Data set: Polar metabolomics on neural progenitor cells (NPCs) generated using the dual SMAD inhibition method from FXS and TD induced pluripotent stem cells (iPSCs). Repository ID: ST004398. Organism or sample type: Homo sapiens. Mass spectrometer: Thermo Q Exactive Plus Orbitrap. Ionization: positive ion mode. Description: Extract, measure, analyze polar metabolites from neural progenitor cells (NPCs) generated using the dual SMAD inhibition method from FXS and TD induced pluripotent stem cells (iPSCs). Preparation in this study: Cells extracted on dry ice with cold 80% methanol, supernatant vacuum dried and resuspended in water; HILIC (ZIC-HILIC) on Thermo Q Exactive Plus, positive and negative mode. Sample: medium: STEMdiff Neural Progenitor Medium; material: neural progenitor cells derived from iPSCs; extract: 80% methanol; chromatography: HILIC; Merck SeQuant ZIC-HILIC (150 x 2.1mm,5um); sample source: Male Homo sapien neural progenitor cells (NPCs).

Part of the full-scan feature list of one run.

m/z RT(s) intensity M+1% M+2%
119.061 7 5.5e4 - -
78.956 12 5.1e4 - -
176.107 12 5.1e4 - -
245.136 12 5.0e4 - -
214.217 12 4.5e4 - -
177.106 14 7.2e4 - -
130.123 14 5.1e4 - -
111.067 14 4.8e4 - -
173.082 14 4.1e4 - -
512.416 17 3.2e4 - -
115.095 19 4.3e4 - -
214.099 19 3.8e4 - -
81.070 19 3.8e4 - -
216.123 19 3.7e4 - -
257.233 20 1.2e5 - -
142.098 20 4.3e4 - -
322.910 20 3.5e4 - -
297.242 20 3.4e4 - -
82.066 22 3.3e4 - -
140.071 23 4.3e4 - -
103.131 23 3.7e4 - -
201.160 23 3.7e4 - -
394.352 23 3.4e4 - -
283.165 25 3.7e4 - -
212.106 25 3.6e4 - -
123.060 25 3.3e4 - -
185.154 25 3.3e4 - -
369.428 26 4.6e4 - -
169.122 26 3.7e4 - -
147.076 27 4.5e4 - -
183.113 29 4.6e4 - -
243.120 29 4.5e4 - -
162.076 29 4.5e4 - -
162.091 29 4.4e4 - -
109.065 29 4.0e4 - -
124.112 29 3.6e4 - -
312.362 29 3.5e4 - -
84.064 30 4.0e4 - -
141.051 30 4.0e4 - -
404.236 32 4.6e4 - -
244.098 32 4.1e4 - -
123.051 33 3.2e4 - -
223.173 37 4.5e4 - -
218.154 37 3.8e4 - -
79.042 37 3.4e4 - -
142.098 39 4.2e4 - -
322.910 40 4.8e4 - -
208.100 40 4.2e4 - -
105.070 42 5.6e4 - -
186.008 42 4.4e4 - -
210.149 43 3.7e4 - -
176.082 45 6.0e4 - -
76.076 45 5.4e4 - -
394.352 45 4.2e4 - -
183.113 46 5.0e4 - -
130.164 46 4.6e4 - -
127.062 46 3.5e4 - -
83.050 46 3.3e4 - -
183.095 48 6.1e4 - -
180.113 48 5.9e4 - -
243.120 48 5.2e4 - -
351.162 48 4.8e4 - -
337.146 48 4.6e4 - -
162.076 48 3.0e4 - -
169.133 49 5.3e5 - -
137.082 49 2.9e5 - -
149.082 49 2.8e5 - -
168.069 49 2.8e5 - -
148.087 49 2.7e5 - -
149.074 49 2.5e5 - -
227.125 49 2.4e5 - -
154.097 49 2.0e5 - -
150.066 49 1.8e5 - -
179.093 49 1.7e5 - -
177.113 49 1.4e5 - -
126.103 49 1.3e5 - -
167.093 49 1.2e5 - -
280.096 49 1.2e5 - -
160.901 49 8.4e4 - -
290.074 49 7.9e4 - -
111.067 49 7.7e4 - -
236.027 49 7.7e4 - -
189.113 49 7.6e4 - -
243.099 49 6.9e4 - -
205.108 49 6.7e4 - -
154.061 49 6.5e4 - -
163.087 49 6.5e4 - -
160.087 49 5.8e4 - -
147.092 49 5.7e4 - -
115.050 49 5.6e4 - -
186.149 49 5.6e4 - -
195.113 49 5.5e4 - -
168.102 49 5.5e4 - -
166.123 49 5.5e4 - -
256.169 49 5.4e4 - -
214.108 49 5.3e4 - -
272.222 49 5.2e4 - -
130.154 49 5.1e4 - -
229.235 49 4.7e4 - -
230.175 49 4.6e4 - -
161.071 49 4.6e4 - -
119.061 49 4.6e4 - -
257.149 49 4.5e4 - -
266.139 49 4.3e4 - -
213.123 49 4.0e4 - -
164.115 50 4.9e4 - -
523.600 52 5.0e4 - -
73.085 52 3.7e4 - -
113.091 56 6.1e4 - -
111.075 56 5.0e4 - -
109.065 56 4.3e4 - -
81.070 56 4.3e4 - -
155.093 56 4.2e4 - -
353.207 56 3.8e4 - -
83.050 56 3.3e4 - -
156.158 58 4.5e4 - -
223.173 58 4.1e4 - -
115.095 58 4.0e4 - -
286.958 58 3.7e4 - -
108.056 59 1.1e5 - -
251.089 59 6.4e4 - -
327.078 59 4.6e4 - -
425.214 59 4.5e4 - -
170.137 59 4.5e4 - -
162.091 59 4.3e4 - -
185.154 59 4.3e4 - -
181.122 59 4.0e4 - -
187.107 59 3.7e4 - -
148.097 60 4.8e4 - -
244.097 60 4.7e4 - -
174.149 60 4.4e4 - -
490.425 62 3.8e4 - -
144.077 63 5.1e4 - -
275.175 63 4.2e4 - -
106.087 63 3.6e4 - -
171.156 65 4.7e4 - -
137.065 65 4.6e4 - -
96.081 65 3.4e4 - -
304.899 65 3.3e4 - -
153.091 66 4.8e4 - -
117.074 66 4.4e4 - -
168.946 66 3.6e4 - -
112.112 68 4.2e4 - -
388.393 68 3.9e4 - -
424.362 68 3.6e4 - -
99.075 69 7.1e4 - -
236.164 69 4.8e4 - -
337.146 69 3.8e4 - -
179.070 71 5.0e4 - -
162.076 71 4.4e4 - -
523.600 71 4.0e4 - -
257.149 71 3.6e4 - -
192.088 71 3.6e4 - -
329.159 71 3.2e4 - -
122.097 72 4.9e4 - -
400.887 72 4.6e4 - -
168.102 72 4.3e4 - -
297.242 72 3.9e4 - -
140.107 72 3.7e4 - -
212.033 72 3.5e4 - -
124.051 73 4.4e4 - -
79.042 73 3.0e4 - -
99.067 75 5.8e4 - -
96.064 75 3.6e4 - -
116.062 76 4.8e4 - -
195.138 76 3.4e4 - -
206.154 78 6.6e4 - -
208.100 78 5.1e4 - -
105.074 78 4.3e4 - -
223.173 78 3.7e4 - -
99.056 79 3.9e5 - -
168.113 79 8.3e4 - -
131.064 79 6.1e4 - -
216.123 79 5.0e4 - -
389.345 79 4.4e4 - -
109.065 79 4.2e4 - -
193.142 79 3.8e4 - -
73.085 81 4.1e4 - -
174.112 81 3.7e4 - -
141.051 81 2.9e4 - -
189.138 82 5.1e4 - -
147.113 82 4.9e4 - -
213.185 82 3.1e4 - -
186.008 83 4.0e4 - -
278.202 85 4.5e4 - -
221.137 85 3.3e4 - -
163.098 86 3.3e5 - -
197.165 86 2.8e5 - -
175.098 86 2.2e5 - -
185.128 86 1.4e5 - -
177.077 86 1.2e5 - -
177.105 86 6.8e4 - -
116.118 86 6.8e4 - -
187.004 86 6.2e4 - -
125.090 86 6.2e4 - -
181.108 86 6.1e4 - -
160.901 86 5.8e4 - -
206.117 86 5.8e4 - -
145.985 86 5.7e4 - -
203.121 86 5.7e4 - -
180.113 86 5.6e4 - -
78.956 86 5.4e4 - -
209.128 86 5.3e4 - -
244.932 86 5.2e4 - -
150.027 86 4.9e4 - -
351.161 86 4.9e4 - -
119.061 86 4.9e4 - -
236.028 86 4.8e4 - -
207.138 86 4.8e4 - -
182.118 86 4.7e4 - -
185.153 86 4.7e4 - -
198.112 86 4.5e4 - -
168.138 86 4.5e4 - -
166.123 86 4.5e4 - -
425.214 86 4.4e4 - -
404.235 86 4.3e4 - -
162.066 86 4.3e4 - -
218.103 86 4.3e4 - -
286.958 86 4.2e4 - -
155.093 86 4.2e4 - -
141.139 86 4.2e4 - -
81.070 86 4.0e4 - -
210.149 86 3.8e4 - -
416.373 86 3.8e4 - -
218.154 86 3.4e4 - -
84.056 88 1.5e5 - -
257.233 88 7.6e4 - -
170.137 88 6.8e4 - -
183.113 88 5.7e4 - -
203.107 88 5.0e4 - -
135.092 88 4.5e4 - -
204.087 88 4.2e4 - -
186.112 89 4.6e4 - -
199.108 89 4.4e4 - -
213.123 89 3.2e4 - -
150.103 91 1.8e5 - -
138.103 91 1.6e5 - -
178.097 91 7.1e4 - -
204.051 91 7.0e4 - -
165.113 91 6.7e4 - -
261.130 91 6.5e4 - -
173.082 91 5.8e4 - -
388.393 91 5.5e4 - -
243.120 91 5.5e4 - -
140.107 91 5.2e4 - -
178.086 91 5.1e4 - -
135.080 91 5.0e4 - -
163.086 91 4.8e4 - -
177.127 91 4.6e4 - -
162.091 91 4.5e4 - -
200.093 91 4.3e4 - -
234.918 91 4.2e4 - -
125.082 92 3.4e5 - -
101.071 92 2.6e5 - -
137.065 92 5.4e4 - -
154.061 92 4.9e4 - -
236.164 92 4.4e4 - -
316.188 92 4.0e4 - -
93.041 94 5.5e4 - -
96.064 94 4.6e4 - -
122.097 94 4.4e4 - -
162.076 94 4.3e4 - -
139.061 94 4.2e4 - -
98.080 95 1.8e5 - -
143.118 95 1.4e5 - -
96.056 95 1.0e5 - -
523.600 95 4.5e4 - -
123.081 95 4.1e4 - -
438.378 95 4.1e4 - -
230.175 95 3.4e4 - -
182.190 96 3.6e5 - -
152.082 96 2.2e5 - -
211.133 96 5.1e4 - -
111.075 96 4.7e4 - -
115.095 96 3.9e4 - -
305.303 96 3.8e4 - -
136.087 98 4.2e5 - -
142.097 98 5.1e4 - -
214.159 98 4.4e4 - -
229.235 98 3.8e4 - -
208.133 98 3.8e4 - -
208.169 99 5.2e4 - -
322.910 99 4.8e4 - -
115.050 99 4.1e4 - -
353.206 99 4.1e4 - -
188.129 99 3.7e4 - -
161.060 99 3.5e4 - -
141.051 101 3.7e4 - -
168.138 101 3.6e4 - -
125.038 101 3.6e4 - -
183.113 102 4.7e4 - -
168.102 102 4.4e4 - -
197.153 102 4.3e4 - -
154.122 102 4.1e4 - -
82.066 102 4.0e4 - -
153.091 104 3.6e4 - -
169.122 105 5.3e4 - -
257.149 105 4.4e4 - -
250.051 106 2.4e5 - -
211.180 106 1.6e5 - -
130.123 106 4.2e4 - -
797.529 108 2.4e5 60 -
784.184 108 1.4e5 87 -
771.513 108 1.2e5 - -
769.175 108 1.2e5 93 -
754.500 108 1.0e5 121 -
792.575 109 4.2e5 49 -
337.273 109 3.8e5 27 -
365.305 109 3.4e5 - -
311.258 109 2.5e5 - -
363.289 109 1.9e5 - -
775.547 109 1.7e5 - -
818.588 109 1.4e5 - -
739.824 109 9.5e4 134 -
214.099 109 6.9e4 - -
625.519 111 6.6e5 51 -
840.573 111 5.5e5 43 -
838.558 111 4.0e5 50 -
902.573 111 4.0e5 54 -
887.562 111 3.7e5 48 -
842.588 111 3.2e5 41 27
786.527 111 2.3e5 46 -
889.577 111 2.2e5 - -
810.527 111 2.1e5 - -
313.273 111 2.1e5 - -
575.503 111 1.9e5 - -
880.589 111 1.7e5 - -
836.543 111 1.6e5 - -
532.355 111 1.6e5 - -
599.503 111 1.6e5 - -
749.531 111 1.5e5 - -
776.553 111 1.4e5 - -
885.548 111 1.3e5 - -
605.550 111 1.1e5 - -
798.860 111 9.5e4 - -
762.527 112 5.1e5 57 30
603.534 112 4.5e5 48 -
680.480 112 4.4e5 48 -
538.519 112 4.4e5 39 -
504.323 112 4.3e5 34 -
431.388 112 4.0e5 - -
601.519 112 3.3e5 49 -
219.174 112 2.7e5 - -
801.552 112 2.2e5 44 -
698.498 112 1.9e5 - -
878.572 112 1.5e5 - -
566.550 112 1.2e5 - -
702.213 112 1.1e5 - -
740.522 114 3.9e5 46 -
165.091 114 3.7e5 - -
654.331 114 3.5e5 43 -
81.505 114 3.0e5 - -
778.573 114 2.9e5 - -
794.567 114 2.9e5 43 -
848.600 114 2.7e5 99 -
892.627 114 2.7e5 109 -
520.508 114 2.7e5 - -
429.372 114 2.5e5 - -
473.398 114 2.4e5 - -
84.396 114 2.2e5 - -
689.148 114 2.1e5 106 -
700.528 114 2.0e5 - -
703.823 114 2.0e5 108 -
430.380 114 1.9e5 - -
78.503 114 1.6e5 - -
747.850 114 1.5e5 98 -
371.101 114 1.5e5 - -
638.336 114 1.5e5 - -
718.499 114 1.3e5 182 -
777.231 114 1.2e5 - -
659.797 114 1.1e5 125 -
621.309 114 1.0e5 - -
84.507 115 4.2e5 - -
338.341 115 4.2e5 - -
466.175 115 3.7e5 - -
914.640 115 3.2e5 93 -
826.588 115 3.0e5 72 -
760.512 115 2.9e5 49 -
870.614 115 2.8e5 94 -
87.511 115 2.7e5 - -
958.666 115 2.3e5 117 -
674.473 115 2.3e5 93 -
980.678 115 2.0e5 104 -
733.175 115 1.6e5 - -
637.305 115 1.5e5 - -
804.575 115 1.4e5 104 -
836.616 116 4.8e5 55 -
87.175 116 3.3e5 - -
834.600 116 3.1e5 53 -
81.618 116 2.7e5 - -
936.652 116 2.5e5 92 -
806.570 116 2.5e5 - -
839.634 116 2.0e5 - -
449.148 116 2.0e5 - -
385.346 116 1.3e5 - -
832.581 116 1.1e5 - -
754.536 118 4.9e5 40 -
726.541 118 3.6e5 51 -
728.521 118 3.1e5 44 -
400.305 118 2.2e5 - -
